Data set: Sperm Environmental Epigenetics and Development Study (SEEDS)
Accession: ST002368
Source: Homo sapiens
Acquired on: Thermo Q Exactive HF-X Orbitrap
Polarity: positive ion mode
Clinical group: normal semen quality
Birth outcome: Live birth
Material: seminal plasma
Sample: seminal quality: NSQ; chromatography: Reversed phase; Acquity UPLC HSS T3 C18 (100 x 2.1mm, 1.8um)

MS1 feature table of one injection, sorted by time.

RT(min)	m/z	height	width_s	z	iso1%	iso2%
0.57	328.864	4.3e6	6	-	-	-
0.57	316.884	3.8e6	7	-	-	-
0.57	159.149	1.7e6	4	-	-	-
0.58	185.069	2.1e7	3	-	-	-
0.58	159.967	2.0e6	8	-	-	-
0.58	177.061	1.6e6	5	-	-	-
0.60	84.043	1.4e7	3	-	-	-
0.62	104.099	2.6e7	4	-	-	-
0.62	104.101	2.2e7	3	-	-	-
0.62	104.040	2.0e7	3	-	-	-
0.62	284.135	8.7e6	5	-	-	-
0.64	134.045	2.5e7	5	-	-	-
0.64	148.080	2.0e7	3	-	-	-
0.64	290.146	3.7e6	4	-	-	-
0.64	88.039	3.7e6	6	-	-	-
0.65	148.058	1.8e7	4	-	-	-
0.65	191.066	1.7e7	4	-	-	-
0.65	414.162	1.6e7	3	-	-	-
0.65	85.048	1.5e7	3	-	-	-
0.65	131.034	7.6e6	3	-	-	-
0.65	216.063	6.5e6	4	-	-	-
0.65	86.096	3.9e6	5	-	-	-
0.65	132.054	3.4e6	5	-	-	-
0.67	183.086	2.0e7	3	-	-	-
0.67	146.081	1.5e7	3	-	-	-
0.67	223.092	1.0e7	5	-	-	-
0.67	129.055	8.5e6	3	-	-	-
0.67	419.188	7.4e6	3	-	-	-
0.67	124.039	7.2e6	4	-	-	-
0.67	365.105	7.0e6	3	-	-	-
0.67	257.074	6.4e6	3	-	-	-
0.67	165.076	5.8e6	3	-	-	-
0.67	357.056	4.9e6	4	-	-	-
0.67	173.021	4.9e6	4	-	-	-
0.67	284.086	4.1e6	6	-	-	-
0.67	111.044	3.7e6	4	-	-	-
0.67	217.082	3.3e6	6	-	-	-
0.67	249.072	2.2e6	4	-	-	-
0.67	83.049	2.1e6	4	-	-	-
0.67	70.065	1.5e6	8	-	-	-
0.67	215.223	1.4e6	14	-	-	-
0.68	178.071	2.2e7	4	-	-	-
0.68	260.053	2.0e7	4	-	-	-
0.68	96.044	2.0e7	4	-	-	-
0.68	109.028	1.8e7	4	-	-	-
0.68	87.044	1.8e7	4	-	-	-
0.68	187.079	1.5e7	3	-	-	-
0.68	134.081	1.4e7	5	-	-	-
0.68	187.071	1.2e7	4	-	-	-
0.68	128.042	1.1e7	4	-	-	-
0.68	115.039	1.1e7	4	-	-	-
0.68	163.060	1.1e7	3	-	-	-
0.68	206.085	1.0e7	3	-	-	-
0.68	81.034	8.4e6	4	-	-	-
0.68	155.010	7.8e6	3	-	-	-
0.68	86.032	7.0e6	3	-	-	-
0.68	117.055	6.8e6	3	-	-	-
0.68	119.034	5.9e6	5	-	-	-
0.68	180.087	5.9e6	3	-	-	-
0.68	146.053	5.0e6	3	-	-	-
0.68	105.055	4.7e6	6	-	-	-
0.68	188.055	4.6e6	3	-	-	-
0.68	247.058	4.5e6	3	-	-	-
0.68	113.000	4.0e6	4	-	-	-
0.68	123.065	3.7e6	4	-	-	-
0.68	142.050	3.2e6	5	-	-	-
0.68	73.028	2.5e6	3	-	-	-
0.68	80.050	1.8e6	10	-	-	-
0.68	83.060	1.8e6	12	-	-	-
0.68	143.034	1.7e6	7	-	-	-
0.69	87.079	6.6e6	3	-	-	-
0.69	169.061	5.8e6	14	-	-	-
0.69	94.065	5.1e6	5	-	-	-
0.69	91.058	2.3e6	5	-	-	-
0.69	133.050	1.3e6	13	-	-	-
0.71	235.119	2.5e7	4	-	-	-
0.71	203.103	1.2e7	4	-	-	-
0.71	405.173	1.2e7	3	-	-	-
0.71	157.061	9.1e6	4	-	-	-
0.71	162.076	7.3e6	5	-	-	-
0.71	93.055	5.6e6	3	-	-	-
0.71	310.113	5.3e6	5	-	-	-
0.71	75.044	4.9e6	6	-	-	-
0.71	254.127	3.7e6	4	-	-	-
0.71	511.163	2.9e6	4	-	-	-
0.71	173.042	2.8e6	5	-	-	-
0.71	89.060	1.0e6	17	-	-	-
0.73	302.098	1.9e7	5	-	-	-
0.73	414.162	1.4e7	4	-	-	-
0.73	366.139	1.4e7	12	-	-	-
0.73	390.162	1.1e7	4	-	-	-
0.73	207.585	9.4e6	7	-	-	-
0.73	76.039	6.8e6	18	-	-	-
0.73	541.199	5.3e6	3	-	-	-
0.73	245.077	5.0e6	3	-	-	-
0.73	227.066	4.5e6	3	-	-	-
0.73	108.044	3.7e6	5	-	-	-
0.73	136.039	1.8e6	5	-	-	-
0.73	82.065	1.4e6	4	-	-	-
0.75	168.066	2.5e7	6	1	8	-
0.75	465.169	1.9e7	3	-	-	-
0.75	98.060	1.1e7	5	-	-	-
0.75	241.071	7.2e6	5	-	-	-
0.75	143.082	4.6e6	5	-	-	-
0.75	341.155	4.5e6	4	-	-	-
0.75	114.055	2.9e6	56	-	-	-
0.75	322.022	2.9e6	3	-	-	-
0.75	127.058	2.3e6	5	-	-	-
0.75	156.066	1.6e6	6	-	-	-
0.76	238.038	1.7e7	3	-	-	-
0.76	246.091	8.2e6	2	-	-	-
0.76	629.217	7.2e6	3	-	-	-
0.76	272.172	4.3e6	4	-	-	-
0.76	530.209	3.9e6	4	-	-	-
0.76	552.190	3.0e6	6	-	-	-
0.76	201.123	1.3e6	15	-	-	-
0.77	284.160	2.5e7	3	-	-	-
0.77	176.128	2.4e7	3	-	-	-
0.77	176.092	2.3e7	7	-	-	-
0.77	84.081	1.9e7	7	-	-	-
0.77	217.106	1.9e7	4	-	-	-
0.77	293.117	1.8e7	3	-	-	-
0.77	315.112	1.5e7	3	2	25	-
0.77	338.825	1.2e7	2	-	-	-
0.77	391.146	1.2e7	3	-	-	-
0.77	259.142	1.1e7	5	-	-	-
0.77	246.108	1.0e7	6	1	10	-
0.77	512.198	8.4e6	3	1	20	-
0.77	175.108	7.3e6	3	-	-	-
0.77	123.092	6.0e6	3	-	-	-
0.77	129.102	5.8e6	3	-	-	-
0.77	433.204	4.8e6	4	-	-	-
0.77	260.603	4.6e6	4	-	-	-
0.77	131.117	4.2e6	9	-	-	-
0.77	72.081	3.9e6	3	-	-	-
0.77	658.256	3.0e6	4	-	-	-
0.77	110.060	2.9e6	7	-	-	-
0.77	406.132	2.7e6	3	-	-	-
0.77	159.077	2.6e6	3	-	-	-
0.77	423.172	2.4e6	3	-	-	-
0.77	385.657	2.3e6	4	-	-	-
0.77	157.097	2.0e6	5	-	-	-
0.77	243.109	1.7e6	5	-	-	-
0.77	198.124	1.6e6	4	-	-	-
0.77	101.060	1.6e6	14	-	-	-
0.77	298.082	1.2e6	13	-	-	-
0.77	127.050	1.1e6	14	-	-	-
0.77	95.060	9.7e5	14	-	-	-
0.79	505.189	1.4e7	4	-	-	-
0.79	134.118	1.1e7	7	-	-	-
0.79	93.602	2.9e6	9	-	-	-
0.79	111.092	2.6e6	12	-	-	-
0.79	265.000	1.8e6	7	-	-	-
0.79	100.039	1.6e6	16	-	-	-
0.80	138.055	1.9e7	9	-	-	-
0.80	231.097	7.2e6	6	-	-	-
0.80	90.091	4.9e6	17	-	-	-
0.80	232.082	4.4e6	3	-	-	-
0.80	109.076	1.2e6	14	-	-	-
0.80	185.092	1.0e6	24	-	-	-
0.82	212.008	2.3e7	3	-	-	-
0.82	128.071	2.2e7	33	1	7	-
0.82	98.984	2.2e7	7	-	-	-
0.82	210.061	1.7e7	3	-	-	-
0.82	147.029	1.3e7	3	-	-	-
0.82	438.981	1.2e7	3	1	12	-
0.82	103.039	1.0e7	13	-	-	-
0.82	157.011	8.8e6	5	-	-	-
0.82	657.236	7.1e6	4	-	-	-
0.82	207.050	7.0e6	3	-	-	-
0.82	102.115	6.6e6	9	-	-	-
0.82	143.034	6.5e6	8	-	-	-
0.82	230.990	6.4e6	3	-	-	-
0.82	333.140	5.5e6	4	-	-	-
0.82	437.973	5.3e6	3	-	-	-
0.82	139.003	4.9e6	3	-	-	-
0.82	161.045	4.6e6	11	-	-	-
0.82	349.111	3.8e6	6	-	-	-
0.82	111.008	3.7e6	6	-	-	-
0.82	423.008	3.5e6	3	-	-	-
0.82	212.509	2.4e6	3	-	-	-
0.82	189.039	2.4e6	3	-	-	-
0.82	184.072	2.3e6	6	-	-	-
0.82	85.089	2.3e6	9	-	-	-
0.82	291.011	2.3e6	3	-	-	-
0.82	428.978	2.2e6	4	-	-	-
0.82	206.102	2.1e6	7	-	-	-
0.82	409.020	1.9e6	3	-	-	-
0.82	294.042	1.7e6	4	-	-	-
0.82	334.970	1.5e6	3	-	-	-
0.82	89.023	1.2e6	5	-	-	-
0.82	97.076	1.0e6	12	-	-	-
0.83	187.058	2.1e7	7	1	6	-
0.83	260.076	5.8e6	3	-	-	-
0.83	334.124	4.2e6	6	-	-	-
0.83	214.071	3.4e6	5	-	-	-
0.83	198.029	2.5e6	4	-	-	-
0.83	278.100	2.1e6	3	-	-	-
0.83	249.028	1.6e6	7	-	-	-
0.83	333.962	1.3e6	5	-	-	-
